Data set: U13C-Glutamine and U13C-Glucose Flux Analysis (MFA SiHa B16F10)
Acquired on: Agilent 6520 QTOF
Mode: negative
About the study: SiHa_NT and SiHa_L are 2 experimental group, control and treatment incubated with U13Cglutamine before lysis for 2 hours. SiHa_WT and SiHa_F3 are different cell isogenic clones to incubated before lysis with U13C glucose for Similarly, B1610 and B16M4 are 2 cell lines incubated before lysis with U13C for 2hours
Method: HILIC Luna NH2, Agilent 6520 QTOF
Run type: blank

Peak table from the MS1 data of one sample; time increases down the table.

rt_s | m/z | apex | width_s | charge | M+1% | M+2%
1779 | 288.909 | 9.7e2 | 12 | - | - | -
1779 | 375.004 | 9.3e2 | 12 | - | - | -
1780 | 297.150 | 1.2e3 | 7 | - | - | -
1780 | 448.257 | 1.2e3 | 19 | - | - | -
1780 | 430.974 | 1.0e3 | 32 | - | - | -
1781 | 267.151 | 1.7e3 | 46 | - | - | -
1781 | 137.940 | 1.0e3 | 9 | - | - | -
1781 | 297.155 | 1.0e3 | 12 | - | - | -
1782 | 441.130 | 1.4e3 | 47 | - | - | -
1783 | 210.932 | 1.8e3 | 27 | - | - | -
1785 | 272.104 | 1.1e3 | 34 | - | - | -
1786 | 116.929 | 1.3e3 | 19 | - | - | -
1787 | 325.031 | 1.3e3 | 26 | - | - | -
1787 | 537.950 | 1.3e3 | 94 | - | - | -
1787 | 520.930 | 1.2e3 | 39 | - | - | -
1787 | 514.948 | 1.1e3 | 30 | - | - | -
1787 | 367.248 | 1.0e3 | 22 | - | - | -
1787 | 220.066 | 9.2e2 | 27 | - | - | -
1788 | 334.146 | 1.9e3 | 46 | - | - | -
1788 | 357.997 | 1.8e3 | 126 | - | - | -
1788 | 120.037 | 9.8e2 | 22 | - | - | -
1788 | 433.980 | 9.7e2 | 15 | - | - | -
1788 | 143.109 | 9.4e2 | 75 | - | - | -
1789 | 330.992 | 1.9e3 | 45 | - | - | -
1789 | 295.158 | 1.8e3 | 43 | - | - | -
1789 | 277.121 | 1.2e3 | 16 | - | - | -
1790 | 999.923 | 1.4e3 | 24 | - | - | -
1790 | 399.863 | 9.9e2 | 43 | - | - | -
1792 | 473.289 | 1.2e3 | 22 | - | - | -
1793 | 277.126 | 1.3e3 | 14 | - | - | -
1793 | 380.967 | 1.3e3 | 11 | - | - | -
1794 | 225.074 | 1.1e3 | 9 | - | - | -
1794 | 192.910 | 1.1e3 | 9 | - | - | -
1794 | 377.189 | 1.0e3 | 9 | - | - | -
1795 | 448.988 | 2.0e3 | 94 | - | - | -
1795 | 265.007 | 1.6e3 | 20 | - | - | -
1795 | 599.237 | 1.3e3 | 17 | - | - | -
1795 | 375.003 | 1.2e3 | 8 | - | - | -
1795 | 437.971 | 1.0e3 | 78 | - | - | -
1795 | 700.801 | 9.4e2 | 47 | - | - | -
1795 | 270.939 | 9.3e2 | 8 | - | - | -
1796 | 234.926 | 1.7e3 | 7 | - | - | -
1796 | 795.314 | 1.3e3 | 34 | - | - | -
1796 | 314.903 | 1.1e3 | 53 | - | - | -
1796 | 275.882 | 9.3e2 | 29 | - | - | -
1797 | 407.159 | 9.5e2 | 8 | - | - | -
1798 | 544.848 | 1.4e3 | 144 | 1 | 51 | -
1798 | 432.259 | 1.2e3 | 32 | - | - | -
1798 | 433.977 | 9.3e2 | 17 | - | - | -
1798 | 350.909 | 9.2e2 | 16 | - | - | -
1798 | 235.110 | 9.2e2 | 13 | - | - | -
1800 | 265.003 | 1.8e3 | 32 | - | - | -
1800 | 880.022 | 1.1e3 | 73 | - | - | -
1800 | 462.969 | 1.1e3 | 145 | 3 | 63 | -
1800 | 288.910 | 1.0e3 | 13 | - | - | -
1801 | 353.142 | 1.1e3 | 11 | - | - | -
1801 | 284.269 | 9.8e2 | 25 | - | - | -
1802 | 667.514 | 1.3e3 | 33 | - | - | -
1802 | 290.064 | 1.3e3 | 6 | - | - | -
1802 | 233.047 | 1.2e3 | 29 | - | - | -
1802 | 377.190 | 9.9e2 | 9 | - | - | -
1802 | 841.479 | 9.3e2 | 38 | 1 | 56 | -
1803 | 465.149 | 1.6e3 | 11 | - | - | -
1803 | 286.106 | 1.1e3 | 11 | - | - | -
1806 | 461.970 | 9.4e2 | 26 | - | - | -
1807 | 361.191 | 1.1e3 | 14 | - | - | -
1808 | 795.312 | 1.4e3 | 26 | 1 | 50 | -
1809 | 176.898 | 2.0e3 | 44 | - | - | -
1809 | 380.967 | 1.2e3 | 8 | - | - | -
1810 | 389.019 | 1.0e3 | 51 | - | - | -
1812 | 377.188 | 1.2e3 | 79 | - | - | -
1812 | 212.081 | 1.0e3 | 36 | - | - | -
1813 | 286.102 | 1.3e3 | 75 | - | - | -
1813 | 360.933 | 1.1e3 | 30 | - | - | -
1814 | 291.101 | 1.9e3 | 81 | - | - | -
1814 | 393.291 | 1.1e3 | 58 | - | - | -
1816 | 448.259 | 9.7e2 | 73 | - | - | -
1817 | 345.015 | 1.7e3 | 60 | - | - | -
1817 | 577.821 | 1.4e3 | 52 | - | - | -
1817 | 261.127 | 1.0e3 | 14 | - | - | -
1818 | 263.101 | 1.6e3 | 26 | - | - | -
1818 | 138.936 | 9.2e2 | 60 | - | - | -
1819 | 275.881 | 1.0e3 | 48 | - | - | -
1819 | 433.976 | 9.6e2 | 63 | - | - | -
1819 | 284.269 | 9.5e2 | 21 | - | - | -
1820 | 329.232 | 9.5e2 | 13 | - | - | -
1820 | 463.321 | 9.5e2 | 12 | - | - | -
1821 | 233.045 | 1.3e3 | 16 | - | - | -
1821 | 202.057 | 1.3e3 | 11 | - | - | -
1822 | 599.231 | 1.3e3 | 48 | - | - | -
1823 | 406.160 | 1.8e3 | 60 | - | - | -
1824 | 261.130 | 1.1e3 | 6 | - | - | -
1825 | 330.996 | 1.5e3 | 9 | - | - | -
1825 | 459.975 | 9.3e2 | 36 | - | - | -
1826 | 458.831 | 1.1e3 | 61 | - | - | -
1826 | 432.262 | 9.8e2 | 30 | - | - | -
1827 | 192.071 | 2.0e3 | 237 | - | - | -
1827 | 465.156 | 1.6e3 | 11 | - | - | -
1827 | 234.081 | 9.6e2 | 143 | - | - | -
1828 | 681.530 | 1.2e3 | 65 | - | - | -
1828 | 225.082 | 1.2e3 | 9 | - | - | -
1828 | 272.105 | 1.2e3 | 10 | - | - | -
1829 | 210.932 | 1.9e3 | 99 | - | - | -
1829 | 353.136 | 1.1e3 | 23 | - | - | -
1830 | 249.033 | 1.3e3 | 45 | - | - | -
1832 | 330.994 | 1.8e3 | 44 | - | - | -
1832 | 356.002 | 1.5e3 | 17 | - | - | -
1832 | 465.148 | 1.5e3 | 19 | - | - | -
1832 | 367.244 | 1.1e3 | 37 | - | - | -
1833 | 463.316 | 9.4e2 | 20 | - | - | -
1834 | 233.050 | 1.3e3 | 17 | - | - | -
1834 | 286.102 | 1.2e3 | 11 | - | - | -
1834 | 489.293 | 9.2e2 | 9 | - | - | -
1835 | 457.833 | 1.4e3 | 40 | - | - | -
1837 | 235.184 | 1.1e3 | 9 | - | - | -
1838 | 390.966 | 1.2e3 | 77 | - | - | -
1838 | 494.945 | 1.1e3 | 11 | - | - | -
1838 | 311.905 | 1.0e3 | 8 | - | - | -
1838 | 267.145 | 9.7e2 | 8 | - | - | -
1838 | 350.911 | 9.5e2 | 28 | - | - | -
1839 | 209.070 | 1.8e3 | 33 | - | - | -
1839 | 361.188 | 1.2e3 | 37 | - | - | -
1839 | 360.938 | 1.0e3 | 27 | - | - | -
1840 | 116.963 | 9.8e2 | 8 | - | - | -
1841 | 297.030 | 2.0e3 | 98 | - | - | -
1841 | 318.152 | 1.5e3 | 7 | - | - | -
1842 | 325.033 | 1.4e3 | 19 | - | - | -
1842 | 353.138 | 9.7e2 | 14 | - | - | -
1843 | 361.192 | 1.1e3 | 26 | - | - | -
1843 | 330.920 | 1.0e3 | 15 | - | - | -
1844 | 968.000 | 9.3e2 | 37 | - | - | -
1845 | 291.099 | 1.9e3 | 42 | - | - | -
1847 | 261.129 | 1.0e3 | 33 | - | - | -
1848 | 349.076 | 1.2e3 | 14 | - | - | -
1848 | 375.006 | 1.2e3 | 86 | - | - | -
1850 | 463.324 | 1.2e3 | 22 | - | - | -
1851 | 494.948 | 1.1e3 | 49 | - | - | -
1852 | 412.829 | 1.6e3 | 7 | - | - | -
1852 | 325.032 | 1.4e3 | 12 | - | - | -
1852 | 192.913 | 1.1e3 | 20 | - | - | -
1852 | 276.932 | 1.0e3 | 10 | - | - | -
1853 | 263.106 | 1.4e3 | 13 | - | - | -
1853 | 277.121 | 1.3e3 | 68 | - | - | -
1854 | 345.012 | 1.5e3 | 18 | - | - | -
1854 | 880.024 | 1.1e3 | 37 | - | - | -
1854 | 377.184 | 9.7e2 | 11 | - | - | -
1854 | 267.148 | 9.5e2 | 15 | - | - | -
1855 | 214.915 | 1.2e3 | 133 | - | - | -
1855 | 389.016 | 9.3e2 | 5 | - | - | -
1856 | 249.036 | 1.6e3 | 8 | - | - | -
1856 | 314.905 | 9.2e2 | 14 | - | - | -
1857 | 367.246 | 1.0e3 | 47 | - | - | -
1857 | 212.081 | 9.8e2 | 25 | - | - | -
1858 | 233.048 | 1.3e3 | 44 | - | - | -
1859 | 276.102 | 1.1e3 | 43 | - | - | -
1859 | 457.831 | 9.8e2 | 45 | - | - | -
1859 | 415.875 | 9.7e2 | 54 | - | - | -
1860 | 326.032 | 1.0e3 | 12 | - | - | -
1861 | 291.102 | 1.6e3 | 12 | - | - | -
1861 | 412.825 | 1.4e3 | 44 | - | - | -
1861 | 263.102 | 1.4e3 | 9 | - | - | -
1862 | 325.028 | 1.6e3 | 18 | - | - | -
1862 | 249.032 | 1.3e3 | 7 | - | - | -
1863 | 465.142 | 1.5e3 | 7 | - | - | -
1863 | 463.319 | 1.2e3 | 18 | - | - | -
1864 | 291.099 | 1.7e3 | 22 | - | - | -
1865 | 444.963 | 1.4e3 | 114 | - | - | -
1865 | 358.993 | 1.1e3 | 58 | - | - | -
1865 | 354.857 | 1.0e3 | 49 | - | - | -
1865 | 349.077 | 9.6e2 | 40 | - | - | -
1865 | 220.067 | 9.5e2 | 21 | - | - | -
1866 | 389.021 | 1.0e3 | 34 | - | - | -
1866 | 220.063 | 1.0e3 | 12 | - | - | -
1866 | 120.034 | 9.6e2 | 5 | - | - | -
1867 | 465.150 | 1.6e3 | 22 | - | - | -
1867 | 272.101 | 1.2e3 | 8 | - | - | -
1868 | 195.034 | 1.9e3 | 81 | - | - | -
1868 | 259.921 | 1.6e3 | 16 | - | - | -
1869 | 444.958 | 1.2e3 | 8 | 1 | 31 | -
1869 | 351.098 | 1.0e3 | 8 | - | - | -
1870 | 249.035 | 1.5e3 | 20 | - | - | -
1870 | 263.106 | 1.3e3 | 10 | - | - | -
1870 | 435.971 | 9.5e2 | 7 | - | - | -
1871 | 196.906 | 1.8e3 | 129 | - | - | -
1871 | 330.919 | 1.1e3 | 44 | - | - | -
1872 | 234.923 | 1.9e3 | 66 | - | - | -
1872 | 120.038 | 1.4e3 | 10 | - | - | -
1872 | 443.129 | 1.0e3 | 61 | - | - | -
1873 | 1041.043 | 1.4e3 | 38 | - | - | -
1875 | 465.125 | 1.4e3 | 9 | - | - | -
1875 | 361.187 | 1.2e3 | 14 | - | - | -
1875 | 314.907 | 1.1e3 | 13 | - | - | -
1876 | 409.240 | 1.9e3 | 77 | 1 | 40 | -
1876 | 345.014 | 1.6e3 | 51 | - | - | -
1876 | 362.900 | 9.3e2 | 12 | - | - | -
1877 | 330.996 | 1.6e3 | 26 | - | - | -
1878 | 196.994 | 1.3e3 | 8 | - | - | -
1879 | 264.009 | 1.9e3 | 68 | - | - | -
1879 | 286.913 | 1.8e3 | 93 | - | - | -
1879 | 499.844 | 1.1e3 | 55 | - | - | -
1879 | 295.159 | 9.4e2 | 15 | - | - | -
1880 | 263.106 | 1.2e3 | 6 | - | - | -
1881 | 294.888 | 1.5e3 | 18 | - | - | -
1882 | 235.182 | 1.2e3 | 103 | - | - | -
1883 | 695.546 | 1.6e3 | 66 | - | - | -
1885 | 168.963 | 9.2e2 | 45 | - | - | -
1886 | 353.134 | 1.0e3 | 7 | - | - | -
1887 | 379.909 | 1.9e3 | 125 | - | - | -
1887 | 173.077 | 1.2e3 | 106 | - | - | -
1887 | 276.100 | 1.1e3 | 21 | - | - | -
1888 | 209.068 | 1.7e3 | 38 | - | - | -
1888 | 220.065 | 9.7e2 | 28 | - | - | -
1889 | 294.891 | 1.6e3 | 144 | - | - | -
1889 | 233.046 | 1.3e3 | 12 | - | - | -
1890 | 290.060 | 1.4e3 | 63 | - | - | -
1891 | 263.101 | 1.3e3 | 6 | - | - | -
1891 | 143.109 | 1.2e3 | 19 | - | - | -
1891 | 367.243 | 1.2e3 | 57 | - | - | -
1891 | 225.078 | 1.0e3 | 17 | - | - | -
1891 | 212.078 | 9.3e2 | 37 | - | - | -
1892 | 210.929 | 1.4e3 | 6 | - | - | -
1892 | 494.941 | 9.8e2 | 7 | - | - | -
1892 | 314.904 | 9.2e2 | 13 | - | - | -
1895 | 277.120 | 1.4e3 | 9 | - | - | -
1895 | 353.140 | 1.2e3 | 30 | - | - | -
1899 | 137.937 | 1.1e3 | 65 | - | - | -
1899 | 432.259 | 9.7e2 | 33 | - | - | -
1900 | 120.037 | 1.2e3 | 7 | - | - | -
1901 | 192.910 | 9.7e2 | 49 | - | - | -
1902 | 318.152 | 1.4e3 | 10 | - | - | -
1903 | 393.290 | 9.9e2 | 73 | - | - | -
1904 | 264.007 | 1.6e3 | 14 | - | - | -
1904 | 330.992 | 1.6e3 | 25 | - | - | -
1904 | 202.055 | 1.4e3 | 82 | - | - | -
1904 | 220.067 | 9.5e2 | 24 | - | - | -
1905 | 263.102 | 1.2e3 | 13 | - | - | -
1905 | 265.008 | 1.2e3 | 8 | - | - | -
1906 | 361.189 | 1.1e3 | 53 | - | - | -
1907 | 261.129 | 1.1e3 | 12 | - | - | -
1908 | 157.124 | 1.3e3 | 70 | - | - | -
1909 | 196.995 | 1.5e3 | 40 | - | - | -
1911 | 460.970 | 1.7e3 | 118 | - | - | -
1911 | 330.996 | 1.6e3 | 16 | - | - | -
1911 | 233.048 | 1.2e3 | 10 | - | - | -
1911 | 288.912 | 1.0e3 | 8 | - | - | -
1911 | 349.076 | 9.7e2 | 14 | - | - | -
1912 | 448.989 | 1.7e3 | 145 | - | - | -
1912 | 261.124 | 1.1e3 | 22 | - | - | -
1913 | 311.904 | 1.4e3 | 74 | - | - | -
1913 | 265.003 | 1.1e3 | 18 | - | - | -
1913 | 709.562 | 1.0e3 | 77 | - | - | -
1914 | 259.924 | 1.6e3 | 10 | - | - | -
1914 | 261.058 | 1.2e3 | 71 | - | - | -
1915 | 442.870 | 1.4e3 | 48 | - | - | -
1915 | 138.936 | 1.0e3 | 26 | - | - | -
1916 | 210.932 | 1.7e3 | 70 | - | - | -
1916 | 544.844 | 1.1e3 | 11 | - | - | -
1916 | 225.079 | 1.1e3 | 31 | - | - | -
1917 | 362.896 | 1.1e3 | 25 | - | - | -
1918 | 297.029 | 2.0e3 | 75 | - | - | -
1918 | 259.921 | 1.7e3 | 15 | - | - | -
1918 | 381.907 | 1.2e3 | 53 | - | - | -
1918 | 300.969 | 9.5e2 | 37 | - | - | -
1918 | 432.261 | 9.5e2 | 7 | - | - | -
1918 | 120.035 | 9.2e2 | 23 | - | - | -
1919 | 389.310 | 2.0e3 | 17 | - | - | -
1919 | 277.122 | 1.1e3 | 21 | - | - | -
1919 | 212.080 | 9.6e2 | 16 | - | - | -
1921 | 192.911 | 1.1e3 | 84 | - | - | -
1921 | 390.968 | 1.0e3 | 21 | - | - | -
1922 | 395.869 | 2.0e3 | 11 | - | - | -
1922 | 291.096 | 1.9e3 | 7 | - | - | -
1923 | 263.105 | 1.3e3 | 9 | - | - | -
1923 | 517.852 | 1.2e3 | 68 | - | - | -
1923 | 286.102 | 1.2e3 | 100 | - | - | -
1923 | 276.932 | 9.3e2 | 15 | - | - | -
1924 | 234.923 | 1.4e3 | 97 | - | - | -
1925 | 234.076 | 9.4e2 | 9 | - | - | -
1926 | 353.139 | 1.2e3 | 16 | - | - | -
1928 | 465.158 | 1.6e3 | 33 | - | - | -
1928 | 277.118 | 1.5e3 | 9 | - | - | -
1928 | 195.031 | 1.3e3 | 10 | - | - | -
1929 | 395.869 | 1.8e3 | 68 | - | - | -
1929 | 345.014 | 1.5e3 | 48 | - | - | -
1930 | 325.029 | 1.9e3 | 81 | - | - | -
1930 | 358.993 | 9.3e2 | 35 | - | - | -
1931 | 286.049 | 9.3e2 | 36 | - | - | -
1933 | 265.005 | 1.2e3 | 37 | - | - | -
1933 | 263.103 | 1.1e3 | 13 | - | - | -
1934 | 461.973 | 9.7e2 | 75 | - | - | -
1935 | 325.033 | 1.6e3 | 10 | - | - | -
1935 | 599.234 | 1.5e3 | 203 | - | - | -
1935 | 389.020 | 1.1e3 | 59 | - | - | -
1935 | 212.081 | 1.0e3 | 13 | - | - | -
1936 | 330.916 | 9.7e2 | 11 | - | - | -
1937 | 334.145 | 1.8e3 | 137 | - | - | -
1937 | 277.125 | 9.6e2 | 8 | - | - | -
1937 | 314.901 | 9.5e2 | 11 | - | - | -
1938 | 370.869 | 1.7e3 | 97 | - | - | -
1938 | 356.000 | 1.3e3 | 39 | - | - | -
1940 | 339.900 | 9.2e2 | 9 | - | - | -
1941 | 272.103 | 1.4e3 | 77 | - | - | -
1941 | 443.127 | 9.2e2 | 6 | - | - | -
1942 | 249.037 | 1.5e3 | 20 | - | - | -
1942 | 262.074 | 9.5e2 | 16 | - | - | -
1943 | 357.995 | 1.2e3 | 14 | - | - | -
1943 | 353.138 | 9.8e2 | 15 | - | - | -
1944 | 249.033 | 1.5e3 | 10 | - | - | -
1944 | 286.104 | 1.2e3 | 12 | - | - | -
1944 | 295.158 | 1.0e3 | 52 | - | - | -
1945 | 330.992 | 1.5e3 | 39 | - | - | -
1945 | 196.999 | 1.0e3 | 7 | - | - | -
1946 | 349.076 | 9.4e2 | 46 | - | - | -
1946 | 476.846 | 9.2e2 | 17 | - | - | -
1947 | 459.971 | 9.2e2 | 46 | - | - | -
1948 | 286.100 | 1.2e3 | 20 | - | - | -
1948 | 263.105 | 1.1e3 | 6 | - | - | -
1949 | 361.187 | 1.0e3 | 57 | - | - | -
1950 | 334.143 | 1.4e3 | 5 | - | - | -
1950 | 196.994 | 1.2e3 | 8 | - | - | -
1951 | 212.077 | 9.3e2 | 16 | - | - | -
1952 | 264.008 | 1.7e3 | 103 | - | - | -
1952 | 277.119 | 9.3e2 | 8 | - | - | -
1953 | 290.061 | 1.5e3 | 89 | - | - | -
1953 | 260.920 | 1.4e3 | 52 | - | - | -
1953 | 311.909 | 1.1e3 | 9 | - | - | -
1953 | 276.104 | 1.1e3 | 8 | - | - | -
1953 | 401.008 | 9.5e2 | 34 | - | - | -
1954 | 465.125 | 1.4e3 | 10 | - | - | -
1954 | 171.139 | 1.3e3 | 15 | - | - | -
1954 | 339.898 | 9.6e2 | 21 | - | - | -
1955 | 234.925 | 1.1e3 | 25 | - | - | -
1955 | 263.101 | 1.1e3 | 8 | - | - | -
1956 | 233.047 | 1.2e3 | 44 | - | - | -
1956 | 198.955 | 1.0e3 | 28 | - | - | -
1957 | 277.124 | 1.1e3 | 7 | - | - | -
1958 | 249.034 | 1.8e3 | 4 | - | - | -
1958 | 409.241 | 1.6e3 | 48 | - | - | -
1958 | 357.997 | 1.3e3 | 97 | - | - | -
1959 | 330.922 | 1.1e3 | 20 | - | - | -
1959 | 361.191 | 1.1e3 | 19 | - | - | -
1962 | 325.032 | 1.6e3 | 21 | - | - | -
1962 | 442.871 | 1.2e3 | 46 | - | - | -
1962 | 196.997 | 1.0e3 | 18 | - | - | -
1963 | 389.308 | 1.7e3 | 55 | - | - | -
1963 | 395.865 | 1.5e3 | 8 | - | - | -
1965 | 353.137 | 1.2e3 | 8 | - | - | -
1965 | 261.127 | 9.7e2 | 53 | - | - | -
1966 | 209.069 | 1.7e3 | 77 | - | - | -
1966 | 517.857 | 1.1e3 | 9 | - | - | -
1966 | 390.966 | 1.1e3 | 90 | - | - | -
1967 | 235.181 | 1.1e3 | 57 | - | - | -
1968 | 284.269 | 9.5e2 | 46 | - | - | -
1968 | 265.006 | 9.4e2 | 39 | - | - | -
1969 | 406.161 | 1.6e3 | 60 | - | - | -
1970 | 210.934 | 1.4e3 | 11 | - | - | -
1972 | 286.913 | 1.7e3 | 58 | - | - | -
1972 | 259.919 | 1.5e3 | 14 | - | - | -
1974 | 325.030 | 1.9e3 | 132 | - | - | -
1974 | 334.146 | 1.6e3 | 38 | - | - | -
1974 | 249.036 | 1.5e3 | 16 | - | - | -
1974 | 195.034 | 1.5e3 | 77 | - | - | -
1974 | 484.876 | 1.1e3 | 13 | - | - | -
1977 | 286.100 | 1.2e3 | 22 | - | - | -
1977 | 234.079 | 9.9e2 | 55 | - | - | -
1978 | 465.166 | 1.8e3 | 19 | - | - | -
1978 | 272.103 | 1.5e3 | 95 | - | - | -
1979 | 196.994 | 1.4e3 | 33 | - | - | -
1979 | 261.057 | 1.1e3 | 9 | - | - | -
1979 | 277.122 | 1.1e3 | 23 | - | - | -
1980 | 294.104 | 9.3e2 | 26 | - | - | -
1981 | 355.999 | 1.2e3 | 30 | - | - | -
1981 | 339.899 | 9.2e2 | 56 | - | - | -
1982 | 443.128 | 9.3e2 | 30 | - | - | -
1984 | 293.892 | 1.8e3 | 64 | - | - | -
1985 | 330.918 | 1.3e3 | 70 | 1 | 30 | -
1985 | 367.244 | 1.1e3 | 76 | - | - | -
1986 | 137.937 | 1.0e3 | 109 | - | - | -
1986 | 461.973 | 9.2e2 | 63 | - | - | -
1987 | 291.102 | 1.8e3 | 9 | - | - | -
1987 | 225.080 | 1.2e3 | 53 | - | - | -
1988 | 311.907 | 1.0e3 | 37 | - | - | -
1991 | 997.013 | 1.7e3 | 236 | - | - | -
1992 | 266.151 | 1.2e3 | 39 | - | - | -
1992 | 225.080 | 1.0e3 | 63 | - | - | -
1992 | 176.926 | 9.3e2 | 13 | - | - | -
1993 | 444.964 | 9.6e2 | 27 | - | - | -
1994 | 434.970 | 1.5e3 | 18 | - | - | -
1995 | 276.102 | 1.1e3 | 15 | - | - | -
1996 | 249.037 | 1.9e3 | 16 | - | - | -
1996 | 210.930 | 1.8e3 | 27 | - | - | -
1999 | 277.124 | 1.2e3 | 14 | - | - | -
1999 | 544.848 | 1.0e3 | 22 | - | - | -
2000 | 356.001 | 1.2e3 | 18 | - | - | -
2001 | 334.145 | 1.5e3 | 32 | - | - | -
2001 | 196.998 | 1.1e3 | 26 | - | - | -
2001 | 393.286 | 9.6e2 | 15 | - | - | -
2002 | 389.020 | 1.1e3 | 45 | - | - | -
2003 | 442.868 | 1.1e3 | 30 | - | - | -
2003 | 261.061 | 1.0e3 | 21 | - | - | -
